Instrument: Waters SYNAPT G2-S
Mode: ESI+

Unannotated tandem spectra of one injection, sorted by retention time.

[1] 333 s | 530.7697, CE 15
x:112.086; h:59
x:127.086; h:90
x:129.101; h:48
x:150.076; h:46
x:185.095; h:81
x:212.104; h:62
x:212.183; h:51
x:213.084; h:53
x:216.098; h:45
x:225.092; h:47
x:230.151; h:52
x:259.095; h:60
x:333.309; h:71
x:336.153; h:46
x:386.740; h:51
x:390.177; h:51
x:401.266; h:46
x:418.159; h:60
x:444.192; h:95
x:445.856; h:56
x:466.731; h:45
x:468.892; h:100
x:471.751; h:46
x:499.676; h:73
x:500.539; h:46
x:508.182; h:51
x:521.420; h:63
x:524.666; h:50

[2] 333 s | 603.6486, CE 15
x:110.072; h:65
x:120.081; h:57
x:153.066; h:47
x:167.082; h:60
x:183.119; h:78
x:242.022; h:65
x:393.662; h:50
x:402.999; h:56
x:405.759; h:74
x:408.227; h:54
x:419.697; h:59
x:440.182; h:50
x:447.141; h:93
x:468.751; h:52
x:469.218; h:51
x:487.724; h:53
x:498.007; h:100
x:517.740; h:70
x:528.538; h:58
x:545.734; h:53
x:548.730; h:96
x:566.748; h:49
x:571.818; h:62
x:580.819; h:73
x:582.785; h:69
x:583.589; h:64
x:597.776; h:66
x:600.595; h:73

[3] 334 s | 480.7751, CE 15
x:110.074; h:50
x:120.081; h:100
x:129.065; h:43
x:129.105; h:70
x:136.077; h:59
x:139.087; h:44
x:140.083; h:56
x:168.067; h:68
x:175.116; h:46
x:176.061; h:51
x:201.061; h:60
x:203.150; h:52
x:205.096; h:48
x:205.104; h:53
x:214.002; h:66
x:229.024; h:70
x:253.048; h:56
x:270.195; h:48
x:295.088; h:63
x:313.176; h:77
x:325.653; h:58
x:361.148; h:77
x:361.700; h:49
x:381.123; h:56
x:394.137; h:49
x:420.872; h:96
x:441.182; h:45
x:463.796; h:51

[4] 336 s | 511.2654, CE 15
x:120.081; h:61
x:129.102; h:100
x:130.052; h:66
x:140.087; h:61
x:141.067; h:75
x:187.111; h:90
x:227.101; h:73
x:241.081; h:66
x:241.132; h:84
x:269.096; h:89
x:287.149; h:75
x:293.158; h:66
x:296.087; h:75
x:298.841; h:80
x:314.185; h:84
x:325.193; h:59
x:341.352; h:66
x:371.748; h:75
x:375.714; h:61
x:432.102; h:64
x:438.708; h:61
x:439.452; h:87
x:479.027; h:78
x:479.758; h:99
x:481.250; h:82
x:485.314; h:72
x:497.153; h:64
x:499.607; h:67

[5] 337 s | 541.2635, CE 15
x:107.047; h:32
x:110.070; h:33
x:122.060; h:24
x:129.102; h:100
x:141.102; h:26
x:176.120; h:28
x:185.091; h:32
x:228.132; h:45
x:238.113; h:30
x:243.143; h:28
x:299.133; h:30
x:314.104; h:24
x:366.185; h:36
x:369.667; h:27
x:376.193; h:29
x:442.156; h:24
x:449.232; h:50
x:456.216; h:24
x:467.104; h:41
x:479.205; h:26
x:484.742; h:36
x:511.276; h:27
x:512.237; h:29
x:512.257; h:29
x:520.249; h:39
x:532.744; h:25
x:533.244; h:71
x:541.264; h:96

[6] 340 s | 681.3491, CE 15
x:120.083; h:19
x:227.106; h:28
x:249.102; h:24
x:267.108; h:31
x:288.060; h:17
x:370.150; h:18
x:420.177; h:21
x:437.218; h:25
x:453.089; h:16
x:487.575; h:20
x:523.030; h:16
x:575.735; h:22
x:595.640; h:24
x:622.325; h:21
x:636.317; h:17
x:640.237; h:28
x:647.487; h:23
x:661.125; h:18
x:662.013; h:17
x:667.679; h:28
x:667.797; h:20
x:668.012; h:21
x:668.023; h:17
x:669.907; h:24
x:673.904; h:17
x:676.010; h:29
x:678.587; h:31
x:681.348; h:100

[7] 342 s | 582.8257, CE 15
x:103.056; h:54
x:112.088; h:48
x:129.103; h:71
x:136.076; h:45
x:173.133; h:34
x:200.115; h:58
x:208.106; h:33
x:279.136; h:44
x:326.068; h:36
x:334.993; h:36
x:355.195; h:38
x:359.165; h:52
x:393.689; h:52
x:405.748; h:34
x:420.146; h:54
x:460.252; h:38
x:474.260; h:36
x:477.259; h:58
x:483.309; h:37
x:484.190; h:46
x:490.254; h:37
x:521.240; h:44
x:522.262; h:43
x:530.543; h:63
x:537.763; h:100
x:556.024; h:48
x:574.274; h:56
x:575.233; h:71

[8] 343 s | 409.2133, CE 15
x:110.072; h:90
x:136.051; h:53
x:137.094; h:40
x:153.913; h:51
x:159.083; h:35
x:162.080; h:38
x:167.093; h:41
x:183.125; h:100
x:186.068; h:43
x:191.047; h:43
x:192.982; h:68
x:209.092; h:40
x:212.078; h:38
x:235.117; h:37
x:240.126; h:60
x:241.076; h:53
x:262.020; h:48
x:270.116; h:61
x:290.935; h:44
x:308.160; h:37
x:331.119; h:45
x:332.181; h:40
x:345.169; h:37
x:351.142; h:37
x:367.028; h:39
x:367.182; h:46
x:373.793; h:38
x:399.224; h:78

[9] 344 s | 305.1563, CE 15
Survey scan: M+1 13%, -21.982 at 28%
x:100.906; h:1
x:107.065; h:1
x:109.073; h:1
x:111.149; h:1
x:115.088; h:1
x:116.966; h:1
x:123.984; h:1
x:136.062; h:1
x:142.994; h:1
x:146.060; h:1
x:157.139; h:1
x:172.939; h:1
x:185.093; h:1
x:198.067; h:1
x:207.875; h:1
x:209.870; h:2
x:209.877; h:1
x:217.126; h:1
x:217.865; h:1
x:227.884; h:1
x:243.043; h:1
x:244.125; h:1
x:245.058; h:1
x:250.895; h:1
x:251.148; h:1
x:262.071; h:1
x:298.791; h:1
x:305.156; h:100

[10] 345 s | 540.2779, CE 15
x:110.096; h:57
x:129.103; h:100
x:136.075; h:30
x:141.102; h:49
x:155.118; h:24
x:156.121; h:45
x:157.065; h:36
x:195.112; h:30
x:213.123; h:23
x:222.137; h:30
x:226.154; h:29
x:232.072; h:23
x:240.136; h:28
x:240.169; h:31
x:268.124; h:22
x:316.112; h:23
x:323.202; h:31
x:332.663; h:24
x:341.178; h:33
x:341.186; h:34
x:341.680; h:27
x:346.142; h:31
x:425.222; h:28
x:452.187; h:30
x:458.198; h:36
x:483.267; h:24
x:484.738; h:22
x:533.759; h:30

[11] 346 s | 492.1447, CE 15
x:110.069; h:19
x:129.101; h:24
x:136.071; h:22
x:137.095; h:18
x:145.061; h:100
x:146.067; h:29
x:153.066; h:24
x:155.082; h:31
x:176.120; h:20
x:181.061; h:29
x:181.067; h:17
x:199.074; h:47
x:200.077; h:20
x:243.040; h:29
x:257.158; h:25
x:323.177; h:20
x:339.051; h:28
x:339.059; h:42
x:350.069; h:20
x:378.213; h:19
x:383.224; h:24
x:401.060; h:32
x:414.274; h:19
x:432.128; h:18
x:439.996; h:23
x:440.254; h:30
x:448.237; h:21
x:483.258; h:30

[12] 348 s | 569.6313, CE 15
x:112.087; h:44
x:129.103; h:100
x:152.083; h:38
x:157.097; h:36
x:169.809; h:34
x:208.108; h:41
x:217.110; h:42
x:286.908; h:32
x:323.188; h:34
x:335.159; h:32
x:359.012; h:52
x:373.185; h:57
x:379.062; h:32
x:380.650; h:36
x:387.245; h:50
x:404.266; h:37
x:415.250; h:48
x:458.250; h:32
x:474.223; h:45
x:480.272; h:45
x:480.833; h:37
x:490.580; h:46
x:517.776; h:36
x:532.706; h:63
x:548.797; h:32
x:549.258; h:33
x:560.556; h:34
x:569.636; h:80

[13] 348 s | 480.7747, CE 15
x:101.071; h:44
x:121.042; h:68
x:124.010; h:42
x:126.093; h:47
x:129.101; h:93
x:130.096; h:71
x:139.031; h:53
x:158.072; h:46
x:175.089; h:59
x:191.079; h:57
x:197.053; h:55
x:198.108; h:100
x:201.126; h:55
x:211.153; h:56
x:221.122; h:71
x:222.122; h:47
x:252.127; h:53
x:256.111; h:82
x:279.138; h:61
x:346.026; h:49
x:349.754; h:45
x:369.792; h:54
x:375.696; h:54
x:382.098; h:67
x:405.189; h:46
x:410.256; h:44
x:434.388; h:71
x:472.769; h:62

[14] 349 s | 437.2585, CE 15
x:110.070; h:31
x:110.074; h:42
x:145.076; h:67
x:159.088; h:52
x:170.070; h:34
x:171.094; h:51
x:172.085; h:42
x:184.085; h:44
x:197.096; h:37
x:197.107; h:29
x:198.061; h:48
x:198.068; h:60
x:198.101; h:48
x:199.127; h:28
x:210.103; h:55
x:224.118; h:34
x:243.084; h:97
x:243.091; h:30
x:254.159; h:38
x:297.095; h:35
x:341.122; h:100
x:352.175; h:28
x:359.127; h:35
x:396.084; h:33
x:396.094; h:89
x:403.075; h:31
x:421.083; h:57
x:421.093; h:50

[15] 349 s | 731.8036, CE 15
x:136.074; h:22
x:507.587; h:10
x:554.189; h:11
x:563.551; h:21
x:584.095; h:12
x:600.281; h:13
x:615.294; h:11
x:654.824; h:14
x:660.626; h:19
x:666.280; h:11
x:674.773; h:19
x:675.698; h:21
x:680.508; h:13
x:682.013; h:16
x:685.871; h:12
x:687.297; h:14
x:688.296; h:10
x:698.742; h:11
x:710.852; h:14
x:711.324; h:11
x:713.837; h:15
x:713.895; h:10
x:723.298; h:23
x:723.793; h:41
x:724.283; h:14
x:727.312; h:11
x:729.505; h:16
x:731.806; h:100

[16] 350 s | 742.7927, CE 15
x:110.071; h:8
x:406.682; h:8
x:457.160; h:12
x:495.025; h:8
x:542.096; h:8
x:558.295; h:9
x:596.147; h:8
x:619.596; h:8
x:620.206; h:9
x:621.224; h:13
x:641.764; h:9
x:668.299; h:9
x:679.675; h:9
x:685.781; h:12
x:687.280; h:8
x:690.298; h:8
x:694.916; h:12
x:695.953; h:8
x:698.395; h:8
x:701.363; h:9
x:706.230; h:8
x:709.708; h:9
x:715.638; h:10
x:717.807; h:8
x:730.339; h:8
x:730.881; h:8
x:735.398; h:9
x:742.797; h:100

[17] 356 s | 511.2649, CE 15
x:110.070; h:63
x:115.087; h:25
x:120.079; h:41
x:129.066; h:34
x:140.082; h:29
x:195.078; h:27
x:252.310; h:30
x:266.816; h:31
x:285.194; h:27
x:287.149; h:33
x:385.221; h:29
x:405.220; h:45
x:425.255; h:31
x:427.141; h:30
x:448.246; h:25
x:450.987; h:34
x:464.739; h:36
x:479.256; h:29
x:479.495; h:54
x:479.750; h:75
x:480.004; h:40
x:486.919; h:29
x:490.207; h:30
x:500.259; h:25
x:507.268; h:35
x:507.505; h:26
x:509.574; h:34
x:511.271; h:100

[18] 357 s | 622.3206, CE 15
x:102.055; h:44
x:124.940; h:39
x:129.101; h:100
x:191.078; h:44
x:198.839; h:52
x:216.102; h:34
x:333.152; h:39
x:410.862; h:37
x:423.202; h:32
x:424.222; h:31
x:445.248; h:29
x:448.255; h:45
x:514.274; h:69
x:567.633; h:43
x:576.339; h:31
x:586.116; h:28
x:587.563; h:56
x:591.261; h:49
x:594.887; h:28
x:600.166; h:32
x:603.681; h:32
x:603.802; h:43
x:607.930; h:29
x:609.265; h:31
x:611.111; h:30
x:618.320; h:45
x:620.482; h:30
x:622.315; h:57

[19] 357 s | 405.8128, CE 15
x:102.057; h:14
x:103.056; h:18
x:110.068; h:14
x:115.980; h:14
x:120.081; h:19
x:130.049; h:100
x:136.061; h:24
x:137.987; h:15
x:145.956; h:14
x:166.001; h:16
x:166.123; h:16
x:176.988; h:13
x:236.098; h:13
x:237.126; h:20
x:239.144; h:19
x:259.001; h:27
x:278.125; h:13
x:282.086; h:19
x:287.153; h:17
x:309.161; h:23
x:319.994; h:17
x:325.200; h:17
x:329.071; h:15
x:336.914; h:15
x:353.196; h:13
x:383.139; h:14
x:397.149; h:15
x:400.080; h:13

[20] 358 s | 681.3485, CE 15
x:120.079; h:34
x:129.103; h:60
x:208.108; h:54
x:234.132; h:32
x:307.081; h:39
x:476.052; h:54
x:487.530; h:53
x:530.066; h:33
x:566.280; h:50
x:581.287; h:33
x:586.321; h:49
x:597.313; h:34
x:609.249; h:35
x:636.485; h:53
x:639.257; h:38
x:646.340; h:55
x:646.356; h:71
x:656.636; h:42
x:657.630; h:54
x:662.351; h:37
x:666.994; h:47
x:667.640; h:49
x:668.362; h:42
x:669.303; h:32
x:671.328; h:44
x:675.686; h:32
x:676.011; h:100
x:681.349; h:74

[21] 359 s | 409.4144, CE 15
x:110.072; h:3
x:118.920; h:4
x:129.103; h:3
x:130.050; h:100
x:132.058; h:10
x:136.062; h:34
x:136.932; h:5
x:146.026; h:6
x:171.060; h:5
x:172.059; h:4
x:174.023; h:8
x:191.041; h:3
x:191.049; h:14
x:199.053; h:3
x:217.063; h:4
x:222.143; h:5
x:229.067; h:4
x:241.061; h:5
x:254.163; h:3
x:259.073; h:4
x:281.036; h:4
x:282.050; h:3
x:290.144; h:5
x:323.036; h:3
x:323.047; h:3
x:329.188; h:3
x:380.710; h:4
x:403.208; h:4

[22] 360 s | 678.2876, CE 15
x:109.120; h:4
x:130.109; h:3
x:147.092; h:100
x:148.095; h:19
x:225.886; h:4
x:234.831; h:4
x:312.153; h:6
x:341.083; h:4
x:351.740; h:4
x:359.101; h:15
x:398.205; h:6
x:413.188; h:3
x:413.318; h:5
x:456.720; h:5
x:457.224; h:5
x:576.729; h:3
x:577.221; h:5
x:581.713; h:4
x:590.154; h:4
x:635.772; h:7
x:636.259; h:3
x:647.263; h:5
x:648.775; h:4
x:651.036; h:4
x:672.300; h:5
x:673.825; h:9
x:678.284; h:10
x:678.297; h:7

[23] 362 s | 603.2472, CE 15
x:126.055; h:55
x:129.101; h:50
x:140.070; h:57
x:175.071; h:52
x:196.820; h:55
x:231.150; h:58
x:238.875; h:63
x:256.097; h:57
x:412.213; h:100
x:455.168; h:51
x:492.016; h:49
x:509.247; h:57
x:512.715; h:76
x:513.270; h:57
x:522.302; h:51
x:540.713; h:60
x:546.023; h:74
x:548.203; h:83
x:549.759; h:98
x:551.247; h:48
x:553.245; h:48
x:568.224; h:56
x:571.170; h:87
x:579.267; h:49
x:581.639; h:55
x:581.819; h:56
x:582.955; h:82
x:583.162; h:50

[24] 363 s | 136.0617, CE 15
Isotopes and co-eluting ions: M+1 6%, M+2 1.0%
x:119.034; h:100

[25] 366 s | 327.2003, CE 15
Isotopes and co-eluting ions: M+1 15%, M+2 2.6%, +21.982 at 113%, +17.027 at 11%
x:117.933; h:58
x:121.007; h:43
x:122.084; h:68
x:126.097; h:43
x:129.070; h:64
x:136.077; h:68
x:143.120; h:42
x:154.898; h:51
x:158.187; h:44
x:163.100; h:87
x:166.048; h:43
x:195.958; h:44
x:209.131; h:73
x:209.871; h:100
x:213.885; h:42
x:214.075; h:42
x:218.885; h:57
x:221.115; h:66
x:227.890; h:48
x:229.126; h:62
x:235.053; h:45
x:246.888; h:43
x:247.834; h:62
x:258.952; h:44
x:261.100; h:42
x:274.185; h:62
x:289.838; h:40
x:311.902; h:58

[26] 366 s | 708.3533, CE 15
x:129.104; h:53
x:168.068; h:22
x:216.140; h:30
x:242.128; h:21
x:368.167; h:25
x:525.282; h:21
x:585.817; h:27
x:607.559; h:21
x:628.640; h:28
x:636.096; h:20
x:656.797; h:23
x:673.322; h:25
x:680.864; h:20
x:681.963; h:21
x:682.344; h:19
x:682.357; h:25
x:687.025; h:22
x:687.999; h:20
x:689.287; h:22
x:692.843; h:23
x:694.763; h:24
x:697.274; h:33
x:699.341; h:22
x:702.311; h:21
x:704.095; h:28
x:704.309; h:31
x:704.358; h:22
x:708.359; h:100

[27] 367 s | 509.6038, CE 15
x:110.072; h:60
x:116.035; h:69
x:128.081; h:76
x:129.102; h:56
x:137.065; h:44
x:169.128; h:45
x:217.042; h:52
x:254.124; h:49
x:255.109; h:74
x:266.076; h:57
x:269.129; h:45
x:272.168; h:44
x:277.140; h:53
x:297.242; h:72
x:346.144; h:46
x:357.699; h:45
x:368.268; h:50
x:376.964; h:46
x:379.206; h:50
x:404.824; h:82
x:408.200; h:49
x:434.460; h:55
x:442.888; h:88
x:457.755; h:100
x:476.713; h:71
x:479.249; h:60
x:490.215; h:84
x:495.808; h:50

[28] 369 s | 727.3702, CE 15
x:141.103; h:23
x:169.100; h:43
x:183.149; h:32
x:280.125; h:22
x:297.151; h:22
x:297.161; h:25
x:345.326; h:22
x:372.231; h:23
x:383.172; h:32
x:414.284; h:24
x:645.624; h:26
x:655.345; h:100
x:655.671; h:24
x:655.691; h:88
x:655.736; h:46
x:656.015; h:84
x:658.321; h:25
x:658.926; h:22
x:676.619; h:28
x:690.280; h:35
x:692.374; h:21
x:695.359; h:30
x:700.917; h:29
x:703.074; h:22
x:706.126; h:35
x:712.339; h:29
x:712.453; h:31
x:713.934; h:25

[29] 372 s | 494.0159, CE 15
x:110.072; h:58
x:112.060; h:20
x:125.068; h:24
x:126.056; h:28
x:130.086; h:22
x:136.061; h:100
x:136.930; h:46
x:173.091; h:28
x:178.077; h:24
x:191.080; h:23
x:199.072; h:26
x:199.108; h:33
x:213.118; h:22
x:252.046; h:27
x:266.151; h:24
x:276.140; h:20
x:281.030; h:25
x:287.139; h:24
x:318.793; h:21
x:323.043; h:74
x:324.150; h:24
x:379.011; h:27
x:395.186; h:20
x:395.206; h:25
x:401.237; h:21
x:421.020; h:22
x:472.927; h:34
x:477.046; h:56

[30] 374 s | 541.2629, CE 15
x:110.072; h:40
x:129.103; h:100
x:130.052; h:38
x:136.008; h:21
x:177.079; h:56
x:197.149; h:23
x:237.882; h:23
x:265.125; h:29
x:269.125; h:24
x:299.137; h:31
x:339.650; h:23
x:353.917; h:24
x:367.172; h:22
x:395.187; h:22
x:400.159; h:28
x:417.270; h:25
x:439.777; h:34
x:464.026; h:32
x:474.217; h:31
x:497.154; h:22
x:501.690; h:24
x:506.270; h:22
x:507.215; h:22
x:511.460; h:28
x:519.725; h:23
x:531.327; h:24
x:537.618; h:22
x:541.269; h:99
